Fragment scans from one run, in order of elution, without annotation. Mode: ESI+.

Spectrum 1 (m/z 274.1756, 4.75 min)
strong (>30%): 274.179
medium (5-30%): 146.065 147.070 159.066 160.076 161.069 171.808 172.070 173.089 175.063 186.058 214.077 270.172 272.193

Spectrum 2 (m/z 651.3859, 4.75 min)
strong (>30%): 153.125 171.137
medium (5-30%): 107.090 135.115 154.125 171.065 172.136 189.065 189.149 201.074 231.133 257.099 275.108 293.125

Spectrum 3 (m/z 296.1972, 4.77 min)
strong (>30%): 159.068 210.092 296.199
medium (5-30%): 160.073 172.072 183.063 184.072 185.080 186.089 196.075 197.086 198.090 211.097 224.108

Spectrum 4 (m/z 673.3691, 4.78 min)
strong (>30%): 315.104 381.258 673.376
medium (5-30%): 211.128 288.193 333.122 357.191 379.236 382.264 383.261 503.242 504.250 506.650 527.324

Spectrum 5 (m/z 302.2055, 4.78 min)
strong (>30%): 300.231
medium (5-30%): 146.062 159.067 160.068 172.080 173.083 174.055 175.062 186.080 188.071 219.114 228.112 244.244 299.213

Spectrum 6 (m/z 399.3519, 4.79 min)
strong (>30%): 296.295
medium (5-30%): 156.045 200.062 245.102 283.256 297.293 298.226 299.213 338.170
weak (<5%): 167.037 175.048 186.097 284.255 288.191

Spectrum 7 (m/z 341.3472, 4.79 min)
strong (>30%): 296.290
medium (5-30%): 97.097 137.116 153.128 160.051 202.078 224.105 229.095 235.087 239.072 297.301 322.347 324.376 328.106

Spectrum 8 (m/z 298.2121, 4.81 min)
strong (>30%): 159.066 172.077 184.074 298.216
medium (5-30%): 146.061 160.067 173.081 185.081 210.083 211.099 296.203
weak (<5%): 183.069 186.088 198.086

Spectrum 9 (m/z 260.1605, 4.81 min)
strong (>30%): 175.062
medium (5-30%): 146.058 147.078 169.917 176.067 186.054 187.046 188.066 216.987 258.150
weak (<5%): 157.082 185.081

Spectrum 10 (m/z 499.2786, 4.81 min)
strong (>30%): 183.099 211.129 329.157 353.229 354.232
medium (5-30%): 129.057 158.989 169.039 286.182 288.181 311.106 313.201 357.193 439.399

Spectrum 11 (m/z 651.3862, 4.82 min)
strong (>30%): 153.125 171.136
medium (5-30%): 83.085 86.032 99.041 129.050 135.118 153.050 154.126 171.063 172.145 185.072 193.092 201.074

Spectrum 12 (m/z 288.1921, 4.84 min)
strong (>30%): 288.196
medium (5-30%): 146.059 147.066 175.061 186.053 188.069 286.179
weak (<5%): 174.053 176.067 187.057 189.072 200.072 201.082 202.085

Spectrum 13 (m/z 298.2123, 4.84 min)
strong (>30%): 159.066 298.215
medium (5-30%): 160.070 172.075 184.075 185.082 186.085 198.093 211.097 296.204
weak (<5%): 168.077 177.044 183.069 210.089

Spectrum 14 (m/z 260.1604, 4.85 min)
strong (>30%): 175.061 260.164
medium (5-30%): 176.064 186.056 188.070 258.146
weak (<5%): 130.066 146.065 147.065 157.058 160.042 184.076 187.055 189.086

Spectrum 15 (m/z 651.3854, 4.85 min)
strong (>30%): 153.127 171.137
medium (5-30%): 85.029 107.083 111.044 111.115 125.063 129.055 135.115 189.149 201.075 239.085 258.155 293.118

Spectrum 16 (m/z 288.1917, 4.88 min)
strong (>30%): 175.062 186.054 286.178 288.194
medium (5-30%): 146.060 147.066 174.054 176.064 187.058 188.069
weak (<5%): 189.073 200.070 201.075 202.082

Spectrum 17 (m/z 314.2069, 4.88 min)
strong (>30%): 314.211
medium (5-30%): 146.060 158.057 159.066 160.071 172.077 174.056 175.059 183.067 184.076 188.070 198.089 240.137 312.231

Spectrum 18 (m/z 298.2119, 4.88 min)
strong (>30%): 159.067 172.074 184.074 185.079 296.197
medium (5-30%): 158.057 161.078 168.077 173.077 183.067 186.088 198.089 210.090 211.097

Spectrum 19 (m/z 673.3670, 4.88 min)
strong (>30%): 315.105 381.263 673.376
medium (5-30%): 211.129 357.186 382.264 503.246 504.240 527.317 528.332 560.239
weak (<5%): 169.037 266.122 316.105

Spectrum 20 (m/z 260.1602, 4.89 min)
strong (>30%): 260.163
medium (5-30%): 146.058 147.067 175.061 176.062 188.069
weak (<5%): 104.044 133.056 161.037 162.058 174.894 189.071 191.078 245.192

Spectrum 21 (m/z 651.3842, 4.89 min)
strong (>30%): 153.125 171.138
medium (5-30%): 83.083 111.048 135.118 153.048 154.127 159.061 165.041 172.150 239.088 257.097 275.105 342.203

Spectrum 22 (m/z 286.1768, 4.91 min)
strong (>30%): 186.054 286.180
medium (5-30%): 146.059 147.065 175.061 176.066 187.058 188.068 200.069 202.085
weak (<5%): 174.054 201.079

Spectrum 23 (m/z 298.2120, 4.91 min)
strong (>30%): 159.067 172.072 184.075 185.081 186.089
medium (5-30%): 146.058 160.073 168.080 173.083 196.072 198.086 199.092 211.093 296.200

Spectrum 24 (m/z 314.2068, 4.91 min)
strong (>30%): 159.066 175.063 312.228 314.211
medium (5-30%): 147.065 162.053 172.075 174.056 176.065 183.069 184.075 188.069 189.073 198.087

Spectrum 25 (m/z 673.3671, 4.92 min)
strong (>30%): 315.105 381.261 503.244 527.321
medium (5-30%): 211.129 287.110 316.110 333.117 334.117 382.262 391.170 504.250 528.325
weak (<5%): 295.137

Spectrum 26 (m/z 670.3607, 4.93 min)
strong (>30%): 315.105 381.260 503.249 527.315
medium (5-30%): 107.856 153.123 169.050 171.138 211.128 239.092 245.042 333.115 357.189 382.263

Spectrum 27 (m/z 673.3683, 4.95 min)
strong (>30%): 315.105 381.259 673.377
medium (5-30%): 211.130 333.114 357.188 382.265 503.247 504.251 527.318
weak (<5%): 129.053 169.048 316.111 528.313

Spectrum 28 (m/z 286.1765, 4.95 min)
strong (>30%): 175.061 186.053 286.180
medium (5-30%): 146.060 147.071 174.052 176.068 187.059 188.068 200.067 201.073 202.081
weak (<5%): 189.071 284.331

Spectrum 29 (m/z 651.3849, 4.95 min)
strong (>30%): 153.126 171.137
medium (5-30%): 85.029 93.070 111.044 135.117 147.068 154.130 171.063 172.141 189.149 239.091
weak (<5%): 153.047 201.072

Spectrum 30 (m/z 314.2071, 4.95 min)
strong (>30%): 159.067 172.075 175.062 188.069 312.229
medium (5-30%): 146.061 158.060 173.078 174.055 176.066 186.086 189.069 296.333 298.212

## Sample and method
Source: Pseudomonas aeruginosa
Instrument: microTOF LC
Preparation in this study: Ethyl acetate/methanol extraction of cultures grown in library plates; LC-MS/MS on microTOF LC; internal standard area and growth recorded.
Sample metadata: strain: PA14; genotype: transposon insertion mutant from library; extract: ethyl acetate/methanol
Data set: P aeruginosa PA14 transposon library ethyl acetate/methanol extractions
